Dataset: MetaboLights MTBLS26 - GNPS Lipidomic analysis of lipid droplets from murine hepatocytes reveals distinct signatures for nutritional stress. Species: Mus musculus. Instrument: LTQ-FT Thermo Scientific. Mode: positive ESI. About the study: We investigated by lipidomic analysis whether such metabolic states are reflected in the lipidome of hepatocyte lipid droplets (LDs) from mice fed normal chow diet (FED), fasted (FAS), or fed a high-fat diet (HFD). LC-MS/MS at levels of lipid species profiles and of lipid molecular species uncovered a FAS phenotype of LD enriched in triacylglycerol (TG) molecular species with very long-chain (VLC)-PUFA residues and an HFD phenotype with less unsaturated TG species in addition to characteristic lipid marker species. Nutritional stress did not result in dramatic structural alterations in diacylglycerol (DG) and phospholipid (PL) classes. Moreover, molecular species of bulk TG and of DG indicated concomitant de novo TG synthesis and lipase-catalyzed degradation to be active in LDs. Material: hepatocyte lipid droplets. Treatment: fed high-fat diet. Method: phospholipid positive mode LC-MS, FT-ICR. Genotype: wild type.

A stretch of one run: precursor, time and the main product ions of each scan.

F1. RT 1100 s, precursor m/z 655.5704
m/z & Intensität \\
327.158 & 5 \\
355.209 & 41 \\
356.224 & 28 \\
465.335 & 63 \\
466.336 & 87 \\
493.295 & 57 \\
494.329 & 100 \\
637.473 & 6 \\
638.379 & 20 \\

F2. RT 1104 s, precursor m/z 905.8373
m/z & Intensität \\
575.444 & 9 \\
576.500 & 5 \\
577.439 & 64 \\
578.454 & 40 \\
603.451 & 41 \\
604.473 & 31 \\
605.454 & 100 \\
606.482 & 69 \\
607.594 & 5 \\
631.499 & 71 \\
632.460 & 47 \\
887.539 & 17 \\
888.604 & 27 \\

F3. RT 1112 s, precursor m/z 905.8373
m/z & Intensität \\
575.572 & 8 \\
576.459 & 7 \\
577.425 & 58 \\
578.440 & 55 \\
603.496 & 38 \\
604.461 & 37 \\
605.497 & 100 \\
606.504 & 95 \\
607.605 & 5 \\
608.493 & 6 \\
631.470 & 56 \\
632.476 & 63 \\
887.528 & 12 \\
888.625 & 25 \\

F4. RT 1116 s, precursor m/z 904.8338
m/z & Intensität \\
575.492 & 9 \\
577.439 & 61 \\
603.446 & 40 \\
605.465 & 100 \\
607.476 & 5 \\
631.464 & 65 \\
887.534 & 23 \\

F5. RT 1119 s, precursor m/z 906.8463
m/z & Intensität \\
577.435 & 78 \\
578.499 & 24 \\
579.457 & 16 \\
603.484 & 5 \\
604.498 & 16 \\
605.479 & 43 \\
606.508 & 35 \\
607.475 & 75 \\
631.518 & 4 \\
632.516 & 19 \\
633.480 & 100 \\
889.487 & 33 \\

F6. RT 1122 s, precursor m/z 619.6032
m/z & Intensität \\
251.275 & 6 \\
261.234 & 5 \\
279.703 & 6 \\
293.136 & 6 \\
306.366 & 7 \\
313.229 & 35 \\
335.170 & 9 \\
340.185 & 8 \\
341.259 & 33 \\
362.412 & 7 \\
363.188 & 56 \\
421.235 & 4 \\
517.865 & 5 \\
527.410 & 33 \\
545.734 & 6 \\
571.593 & 5 \\
589.858 & 7 \\
601.551 & 100 \\

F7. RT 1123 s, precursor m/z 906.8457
m/z & Intensität \\
576.461 & 5 \\
577.463 & 100 \\
578.502 & 31 \\
579.485 & 22 \\
603.451 & 8 \\
604.470 & 24 \\
605.467 & 54 \\
606.488 & 45 \\
607.464 & 92 \\
631.479 & 11 \\
632.503 & 37 \\
633.514 & 94 \\
888.461 & 9 \\
889.551 & 30 \\

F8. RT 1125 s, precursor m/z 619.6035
m/z & Intensität \\
250.268 & 8 \\
252.268 & 9 \\
264.299 & 17 \\
265.320 & 20 \\
279.277 & 11 \\
313.014 & 51 \\
335.262 & 32 \\
340.111 & 13 \\
341.367 & 45 \\
354.098 & 14 \\
362.325 & 10 \\
363.272 & 56 \\
453.449 & 8 \\
527.492 & 13 \\
545.550 & 28 \\
550.813 & 8 \\
600.778 & 13 \\
601.633 & 100 \\

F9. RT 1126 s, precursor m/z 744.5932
m/z & Intensität \\
184.001 & 9 \\
197.077 & 22 \\
287.252 & 27 \\
423.381 & 63 \\
425.424 & 13 \\
437.320 & 9 \\
461.298 & 21 \\
462.452 & 9 \\
463.385 & 15 \\
469.270 & 9 \\
487.340 & 23 \\
517.742 & 9 \\
583.466 & 48 \\
599.483 & 9 \\
600.539 & 9 \\
603.536 & 46 \\
712.656 & 8 \\
727.409 & 100 \\

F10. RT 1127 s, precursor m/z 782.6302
m/z & Intensität \\
201.079 & 9 \\
269.207 & 5 \\
287.149 & 5 \\
293.179 & 14 \\
311.186 & 22 \\
437.282 & 100 \\
461.274 & 28 \\
463.263 & 21 \\
485.235 & 4 \\
487.272 & 7 \\
511.299 & 17 \\
621.364 & 34 \\
747.479 & 8 \\
765.479 & 56 \\

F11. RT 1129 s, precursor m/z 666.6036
m/z & Intensität \\
300.158 & 11 \\
341.125 & 6 \\
367.411 & 8 \\
384.265 & 11 \\
598.046 & 6 \\
630.648 & 8 \\
648.727 & 100 \\

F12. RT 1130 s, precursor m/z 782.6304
m/z & Intensität \\
201.122 & 7 \\
227.270 & 4 \\
293.169 & 15 \\
311.172 & 24 \\
437.275 & 100 \\
461.281 & 16 \\
463.298 & 13 \\
487.296 & 5 \\
511.289 & 18 \\
621.373 & 25 \\
765.463 & 39 \\

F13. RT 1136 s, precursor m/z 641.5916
m/z & Intensität \\
215.139 & 4 \\
283.269 & 9 \\
301.293 & 24 \\
311.189 & 17 \\
313.352 & 11 \\
340.129 & 14 \\
341.227 & 21 \\
342.363 & 12 \\
356.054 & 5 \\
361.044 & 5 \\
367.323 & 4 \\
368.359 & 8 \\
466.680 & 5 \\
513.316 & 5 \\
533.405 & 8 \\
606.370 & 28 \\
623.491 & 100 \\

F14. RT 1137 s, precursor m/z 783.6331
m/z & Intensität \\
201.077 & 7 \\
293.182 & 14 \\
311.178 & 23 \\
437.300 & 100 \\
438.265 & 14 \\
439.283 & 6 \\
461.281 & 10 \\
463.322 & 5 \\
511.329 & 18 \\
621.340 & 21 \\
622.317 & 6 \\
765.492 & 27 \\
766.474 & 11 \\

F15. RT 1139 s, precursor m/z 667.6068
m/z & Intensität \\
276.317 & 6 \\
311.254 & 29 \\
312.302 & 19 \\
321.226 & 6 \\
327.272 & 38 \\
329.298 & 10 \\
337.228 & 9 \\
367.225 & 6 \\
383.244 & 100 \\
385.677 & 9 \\
429.299 & 22 \\
649.579 & 48 \\

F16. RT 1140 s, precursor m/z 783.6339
m/z & Intensität \\
201.090 & 6 \\
293.205 & 16 \\
311.175 & 25 \\
437.251 & 100 \\
437.758 & 6 \\
438.335 & 12 \\
439.298 & 12 \\
461.272 & 8 \\
463.245 & 5 \\
511.305 & 18 \\
621.403 & 22 \\
622.444 & 5 \\
765.495 & 29 \\
766.520 & 9 \\

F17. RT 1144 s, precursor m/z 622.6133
m/z & Intensität \\
144.136 & 9 \\
154.198 & 27 \\
201.217 & 14 \\
206.182 & 5 \\
250.055 & 12 \\
277.036 & 13 \\
283.182 & 5 \\
330.310 & 13 \\
339.273 & 5 \\
342.127 & 10 \\
474.545 & 6 \\
512.496 & 13 \\
530.623 & 23 \\
540.601 & 11 \\
554.909 & 5 \\
574.314 & 13 \\
575.727 & 7 \\
604.637 & 100 \\

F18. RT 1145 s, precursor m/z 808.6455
m/z & Intensität \\
201.112 & 28 \\
203.127 & 7 \\
267.201 & 4 \\
269.177 & 18 \\
287.162 & 14 \\
293.166 & 11 \\
311.214 & 13 \\
361.166 & 5 \\
463.300 & 99 \\
465.374 & 9 \\
486.741 & 5 \\
487.278 & 100 \\
489.372 & 10 \\
511.285 & 14 \\
573.487 & 7 \\
647.409 & 38 \\
773.471 & 9 \\
791.506 & 81 \\

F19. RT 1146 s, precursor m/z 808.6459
m/z & Intensität \\
201.099 & 24 \\
203.150 & 5 \\
269.190 & 16 \\
285.194 & 5 \\
287.205 & 14 \\
293.176 & 9 \\
311.304 & 15 \\
361.304 & 5 \\
463.291 & 86 \\
465.408 & 12 \\
487.262 & 100 \\
489.307 & 8 \\
511.292 & 14 \\
573.429 & 8 \\
647.398 & 39 \\
773.500 & 9 \\
791.497 & 76 \\

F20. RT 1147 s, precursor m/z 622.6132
m/z & Intensität \\
198.140 & 11 \\
208.829 & 32 \\
230.273 & 5 \\
237.224 & 9 \\
264.229 & 13 \\
284.224 & 11 \\
292.273 & 5 \\
311.091 & 5 \\
311.854 & 13 \\
341.408 & 12 \\
357.000 & 5 \\
366.414 & 13 \\
368.314 & 11 \\
435.140 & 10 \\
529.273 & 5 \\
530.357 & 21 \\
548.513 & 38 \\
604.466 & 100 \\

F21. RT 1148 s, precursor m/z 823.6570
m/z & Intensität \\
523.590 & 15 \\
524.555 & 4 \\
531.187 & 7 \\
548.991 & 15 \\
549.586 & 33 \\
551.560 & 10 \\
569.557 & 9 \\
577.615 & 16 \\
619.412 & 4 \\
640.732 & 7 \\
755.638 & 4 \\
764.503 & 100 \\
805.642 & 9 \\

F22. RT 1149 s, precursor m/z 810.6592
m/z & Intensität \\
201.112 & 28 \\
269.167 & 14 \\
270.191 & 9 \\
287.199 & 13 \\
311.198 & 11 \\
463.291 & 49 \\
464.313 & 62 \\
465.368 & 9 \\
466.348 & 10 \\
487.330 & 62 \\
488.326 & 87 \\
511.332 & 8 \\
512.365 & 10 \\
574.419 & 8 \\
647.441 & 9 \\
648.430 & 38 \\
774.456 & 10 \\
792.532 & 100 \\

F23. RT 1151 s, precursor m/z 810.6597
m/z & Intensität \\
201.118 & 28 \\
202.131 & 9 \\
269.197 & 15 \\
270.205 & 9 \\
287.217 & 12 \\
288.198 & 9 \\
311.254 & 9 \\
312.289 & 8 \\
463.308 & 53 \\
464.289 & 66 \\
466.334 & 10 \\
487.326 & 74 \\
488.293 & 99 \\
512.310 & 11 \\
574.460 & 8 \\
648.407 & 46 \\
774.586 & 12 \\
792.486 & 100 \\

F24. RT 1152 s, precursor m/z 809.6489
m/z & Intensität \\
201.106 & 25 \\
269.185 & 15 \\
287.204 & 14 \\
293.186 & 8 \\
311.224 & 11 \\
463.270 & 70 \\
464.309 & 7 \\
465.355 & 14 \\
487.284 & 100 \\
488.354 & 9 \\
489.349 & 8 \\
511.291 & 12 \\
573.413 & 7 \\
647.389 & 31 \\
648.326 & 6 \\
773.564 & 7 \\
791.457 & 55 \\
792.398 & 14 \\

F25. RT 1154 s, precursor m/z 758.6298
m/z & Intensität \\
201.135 & 5 \\
269.176 & 12 \\
287.178 & 25 \\
311.230 & 5 \\
437.312 & 100 \\
461.231 & 8 \\
463.296 & 15 \\
487.272 & 19 \\
597.378 & 45 \\
723.489 & 7 \\
741.445 & 76 \\

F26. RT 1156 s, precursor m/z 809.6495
m/z & Intensität \\
201.124 & 24 \\
269.186 & 16 \\
287.188 & 14 \\
293.162 & 7 \\
311.193 & 11 \\
361.197 & 5 \\
463.289 & 66 \\
464.331 & 5 \\
465.332 & 14 \\
487.259 & 100 \\
488.197 & 9 \\
489.346 & 6 \\
511.300 & 11 \\
573.403 & 6 \\
647.407 & 31 \\
773.508 & 10 \\
791.518 & 62 \\
792.579 & 7 \\

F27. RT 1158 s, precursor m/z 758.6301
m/z & Intensität \\
201.106 & 6 \\
203.114 & 4 \\
269.226 & 15 \\
287.176 & 30 \\
311.199 & 5 \\
437.284 & 100 \\
463.278 & 12 \\
487.317 & 21 \\
597.411 & 36 \\
723.575 & 6 \\
741.431 & 62 \\

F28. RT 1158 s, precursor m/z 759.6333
m/z & Intensität \\
201.118 & 5 \\
203.099 & 5 \\
269.189 & 15 \\
287.183 & 32 \\
288.149 & 5 \\
311.211 & 5 \\
437.290 & 100 \\
438.284 & 19 \\
461.309 & 5 \\
463.327 & 10 \\
487.299 & 23 \\
488.284 & 5 \\
597.385 & 32 \\
598.362 & 11 \\
723.482 & 5 \\
741.442 & 58 \\
742.524 & 22 \\

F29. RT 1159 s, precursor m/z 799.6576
m/z & Intensität \\
252.273 & 5 \\
454.415 & 11 \\
514.381 & 22 \\
516.339 & 69 \\
517.425 & 100 \\
526.597 & 13 \\
543.448 & 79 \\
544.727 & 5 \\
547.182 & 5 \\
551.504 & 10 \\
571.647 & 26 \\
614.636 & 6 \\
645.690 & 13 \\
655.776 & 12 \\
702.555 & 28 \\
730.903 & 21 \\
743.593 & 18 \\
781.719 & 25 \\

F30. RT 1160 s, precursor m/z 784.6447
m/z & Intensität \\
201.215 & 7 \\
203.242 & 4 \\
269.183 & 10 \\
287.177 & 19 \\
337.224 & 5 \\
437.348 & 10 \\
438.281 & 12 \\
439.345 & 12 \\
440.350 & 11 \\
463.299 & 100 \\
465.435 & 4 \\
487.290 & 20 \\
549.344 & 4 \\
622.405 & 6 \\
623.425 & 42 \\
749.533 & 12 \\
766.580 & 10 \\
767.510 & 76 \\

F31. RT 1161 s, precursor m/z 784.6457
m/z & Intensität \\
201.215 & 6 \\
269.170 & 11 \\
287.174 & 18 \\
337.290 & 4 \\
437.324 & 9 \\
438.361 & 10 \\
439.352 & 7 \\
440.313 & 8 \\
463.288 & 100 \\
465.391 & 5 \\
487.276 & 19 \\
622.447 & 4 \\
623.431 & 39 \\
749.545 & 11 \\
766.651 & 8 \\
767.517 & 76 \\

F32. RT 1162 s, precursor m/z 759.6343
m/z & Intensität \\
201.106 & 5 \\
203.134 & 5 \\
269.179 & 13 \\
287.180 & 26 \\
311.221 & 5 \\
437.297 & 100 \\
438.276 & 17 \\
439.318 & 4 \\
463.262 & 6 \\
487.282 & 21 \\
488.261 & 4 \\
597.390 & 25 \\
598.330 & 9 \\
723.493 & 4 \\
741.455 & 49 \\
742.488 & 15 \\

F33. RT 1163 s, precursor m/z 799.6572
m/z & Intensität \\
473.406 & 13 \\
487.504 & 12 \\
489.473 & 17 \\
515.527 & 29 \\
516.360 & 100 \\
517.446 & 65 \\
535.596 & 10 \\
542.218 & 8 \\
543.465 & 32 \\
544.686 & 10 \\
575.319 & 8 \\
577.325 & 8 \\
605.402 & 8 \\
627.469 & 13 \\
638.594 & 6 \\
730.320 & 10 \\
741.782 & 7 \\
781.593 & 9 \\

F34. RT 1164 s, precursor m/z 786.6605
m/z & Intensität \\
201.110 & 6 \\
269.223 & 7 \\
270.222 & 6 \\
287.203 & 16 \\
288.169 & 11 \\
463.347 & 60 \\
464.341 & 78 \\
465.370 & 5 \\
466.362 & 5 \\
487.336 & 10 \\
488.314 & 16 \\
550.401 & 4 \\
623.408 & 9 \\
624.438 & 40 \\
750.507 & 14 \\
767.812 & 4 \\
768.518 & 100 \\

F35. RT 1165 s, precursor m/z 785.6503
m/z & Intensität \\
201.091 & 5 \\
269.181 & 10 \\
287.163 & 18 \\
463.291 & 100 \\
464.291 & 11 \\
465.316 & 5 \\
487.303 & 16 \\
549.371 & 5 \\
623.445 & 36 \\
624.457 & 6 \\
749.524 & 9 \\
767.520 & 71 \\
768.564 & 13 \\

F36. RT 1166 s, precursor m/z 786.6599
m/z & Intensität \\
201.096 & 6 \\
269.209 & 8 \\
270.199 & 5 \\
287.198 & 16 \\
288.155 & 10 \\
463.298 & 58 \\
464.328 & 81 \\
465.340 & 6 \\
466.324 & 5 \\
487.306 & 9 \\
488.335 & 16 \\
550.377 & 6 \\
623.476 & 10 \\
624.447 & 41 \\
750.509 & 14 \\
768.519 & 100 \\
769.463 & 9 \\

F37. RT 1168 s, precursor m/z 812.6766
m/z & Intensität \\
183.986 & 9 \\
463.175 & 15 \\
464.315 & 23 \\
465.294 & 19 \\
466.391 & 14 \\
487.435 & 10 \\
488.330 & 19 \\
489.325 & 36 \\
490.259 & 33 \\
514.449 & 15 \\
555.338 & 8 \\
576.303 & 10 \\
649.521 & 20 \\
650.508 & 53 \\
776.621 & 11 \\
794.409 & 100 \\
794.924 & 13 \\
795.599 & 32 \\

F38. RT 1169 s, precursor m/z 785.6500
m/z & Intensität \\
201.066 & 5 \\
269.180 & 10 \\
287.181 & 21 \\
337.237 & 4 \\
463.299 & 100 \\
464.313 & 8 \\
465.306 & 5 \\
487.302 & 17 \\
549.405 & 4 \\
623.420 & 34 \\
624.411 & 5 \\
749.453 & 10 \\
767.532 & 68 \\
768.538 & 11 \\

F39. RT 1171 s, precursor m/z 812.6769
m/z & Intensität \\
183.982 & 10 \\
288.327 & 5 \\
463.205 & 15 \\
464.250 & 15 \\
465.323 & 11 \\
467.397 & 6 \\
487.425 & 7 \\
488.340 & 6 \\
489.287 & 18 \\
490.330 & 32 \\
491.281 & 6 \\
513.345 & 9 \\
649.504 & 6 \\
650.454 & 33 \\
671.547 & 9 \\
776.468 & 13 \\
794.494 & 100 \\
795.533 & 18 \\

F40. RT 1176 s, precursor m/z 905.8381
m/z & Intensität \\
575.425 & 5 \\
576.489 & 8 \\
577.499 & 59 \\
578.463 & 55 \\
603.462 & 40 \\
604.508 & 45 \\
605.491 & 87 \\
606.477 & 100 \\
607.473 & 6 \\
608.556 & 5 \\
631.461 & 52 \\
632.461 & 73 \\
887.641 & 14 \\
888.619 & 32 \\

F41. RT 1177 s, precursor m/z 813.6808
m/z & Intensität \\
184.141 & 7 \\
351.419 & 5 \\
463.463 & 5 \\
485.211 & 15 \\
487.334 & 8 \\
489.549 & 5 \\
509.283 & 100 \\
531.341 & 17 \\
533.358 & 20 \\
557.335 & 6 \\
669.466 & 95 \\

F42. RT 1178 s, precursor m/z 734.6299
m/z & Intensität \\
437.324 & 37 \\
463.277 & 73 \\
465.352 & 6 \\
573.416 & 100 \\
699.601 & 7 \\
717.463 & 44 \\

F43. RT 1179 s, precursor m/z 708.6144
m/z & Intensität \\
409.287 & 7 \\
411.275 & 39 \\
435.255 & 6 \\
437.291 & 97 \\
463.309 & 47 \\
465.311 & 19 \\
547.387 & 100 \\
575.427 & 4 \\
691.376 & 20 \\

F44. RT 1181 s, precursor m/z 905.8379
m/z & Intensität \\
575.415 & 10 \\
576.430 & 8 \\
577.445 & 66 \\
578.465 & 55 \\
603.528 & 42 \\
604.499 & 41 \\
605.526 & 97 \\
606.492 & 100 \\
607.489 & 4 \\
608.468 & 5 \\
631.446 & 57 \\
632.453 & 73 \\
887.555 & 12 \\
888.556 & 38 \\

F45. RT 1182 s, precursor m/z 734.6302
m/z & Intensität \\
437.294 & 39 \\
463.318 & 81 \\
465.329 & 7 \\
573.393 & 100 \\
699.505 & 10 \\
717.448 & 49 \\

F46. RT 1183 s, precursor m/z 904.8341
m/z & Intensität \\
575.498 & 9 \\
577.459 & 63 \\
603.429 & 45 \\
605.467 & 100 \\
607.475 & 5 \\
631.460 & 64 \\
633.495 & 4 \\
887.559 & 23 \\

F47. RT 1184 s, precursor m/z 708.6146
m/z & Intensität \\
409.303 & 9 \\
411.261 & 42 \\
435.243 & 8 \\
437.304 & 98 \\
439.282 & 5 \\
463.297 & 44 \\
465.332 & 28 \\
547.372 & 100 \\
575.414 & 6 \\
691.363 & 18 \\

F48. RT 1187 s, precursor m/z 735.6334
m/z & Intensität \\
437.310 & 45 \\
438.307 & 18 \\
461.294 & 4 \\
463.303 & 87 \\
464.310 & 40 \\
465.320 & 8 \\
573.404 & 100 \\
574.460 & 63 \\
699.472 & 9 \\
700.479 & 8 \\
717.397 & 34 \\
718.357 & 47 \\

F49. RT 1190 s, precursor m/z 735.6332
m/z & Intensität \\
201.085 & 5 \\
437.306 & 44 \\
438.298 & 21 \\
439.332 & 8 \\
461.330 & 6 \\
463.287 & 90 \\
464.332 & 52 \\
465.374 & 8 \\
466.343 & 5 \\
573.387 & 100 \\
574.401 & 80 \\
699.564 & 8 \\
700.512 & 10 \\
717.437 & 41 \\
718.436 & 56 \\

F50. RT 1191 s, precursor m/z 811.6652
m/z & Intensität \\
293.201 & 12 \\
311.169 & 18 \\
463.291 & 6 \\
465.309 & 100 \\
466.305 & 13 \\
489.355 & 12 \\
511.276 & 14 \\
649.395 & 20 \\
650.407 & 4 \\
793.518 & 34 \\
794.539 & 8 \\

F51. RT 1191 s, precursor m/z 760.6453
m/z & Intensität \\
437.293 & 6 \\
438.323 & 4 \\
461.300 & 6 \\
463.299 & 39 \\
465.322 & 7 \\
599.423 & 52 \\
725.454 & 9 \\
743.510 & 100 \\

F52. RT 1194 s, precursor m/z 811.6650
m/z & Intensität \\
293.238 & 10 \\
311.174 & 21 \\
465.292 & 100 \\
466.347 & 11 \\
489.266 & 6 \\
511.303 & 14 \\
649.430 & 19 \\
793.503 & 28 \\
794.581 & 6 \\

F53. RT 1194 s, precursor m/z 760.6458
m/z & Intensität \\
437.251 & 5 \\
461.218 & 5 \\
463.279 & 39 \\
465.320 & 9 \\
489.311 & 4 \\
599.395 & 54 \\
725.499 & 9 \\
743.542 & 100 \\

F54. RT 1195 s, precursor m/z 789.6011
m/z & Intensität \\
351.131 & 32 \\
439.307 & 15 \\
440.288 & 7 \\
441.333 & 11 \\
442.345 & 9 \\
461.277 & 37 \\
485.329 & 4 \\
509.258 & 7 \\
511.287 & 6 \\
533.272 & 94 \\
623.409 & 13 \\
645.396 & 100 \\
771.522 & 15 \\

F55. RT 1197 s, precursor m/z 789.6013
m/z & Intensität \\
351.156 & 34 \\
439.269 & 16 \\
440.359 & 7 \\
441.391 & 11 \\
442.317 & 11 \\
443.333 & 6 \\
461.303 & 33 \\
509.388 & 5 \\
511.329 & 7 \\
533.260 & 95 \\
623.372 & 11 \\
627.414 & 4 \\
645.446 & 100 \\
771.506 & 17 \\

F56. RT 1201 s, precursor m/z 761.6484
m/z & Intensität \\
437.304 & 5 \\
439.295 & 4 \\
461.316 & 10 \\
463.341 & 42 \\
464.314 & 10 \\
465.322 & 15 \\
489.341 & 7 \\
599.425 & 61 \\
600.397 & 19 \\
725.456 & 10 \\
726.493 & 6 \\
743.497 & 100 \\
744.489 & 42 \\

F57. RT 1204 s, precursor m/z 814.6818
m/z & Intensität \\
197.204 & 32 \\
293.205 & 16 \\
294.144 & 28 \\
295.349 & 8 \\
311.317 & 12 \\
312.335 & 27 \\
313.318 & 12 \\
465.294 & 21 \\
466.340 & 94 \\
467.361 & 100 \\
468.305 & 43 \\
512.331 & 9 \\
513.242 & 19 \\
514.248 & 14 \\
613.458 & 14 \\
652.515 & 29 \\
796.503 & 67 \\
797.650 & 20 \\

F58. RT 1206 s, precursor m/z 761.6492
m/z & Intensität \\
269.194 & 6 \\
287.175 & 11 \\
437.285 & 7 \\
439.282 & 34 \\
440.283 & 8 \\
461.299 & 12 \\
463.319 & 39 \\
464.335 & 10 \\
465.366 & 21 \\
466.389 & 5 \\
487.270 & 7 \\
489.358 & 8 \\
599.431 & 59 \\
600.443 & 25 \\
725.473 & 9 \\
726.496 & 6 \\
743.489 & 100 \\
744.499 & 47 \\

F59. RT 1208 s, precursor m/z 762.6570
m/z & Intensität \\
287.167 & 12 \\
288.147 & 7 \\
439.334 & 27 \\
440.338 & 34 \\
441.440 & 7 \\
462.233 & 7 \\
463.284 & 14 \\
464.327 & 21 \\
465.328 & 12 \\
466.345 & 14 \\
488.307 & 7 \\
490.386 & 5 \\
599.491 & 12 \\
600.434 & 52 \\
601.421 & 15 \\
726.490 & 12 \\
744.505 & 100 \\
745.482 & 39 \\

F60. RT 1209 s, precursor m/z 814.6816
m/z & Intensität \\
197.109 & 14 \\
293.258 & 10 \\
295.269 & 9 \\
311.164 & 17 \\
312.339 & 14 \\
313.342 & 14 \\
341.146 & 6 \\
465.313 & 24 \\
466.374 & 73 \\
467.354 & 100 \\
468.449 & 53 \\
469.448 & 8 \\
513.339 & 10 \\
514.506 & 14 \\
651.398 & 13 \\
652.516 & 37 \\
796.704 & 69 \\
797.679 & 11 \\
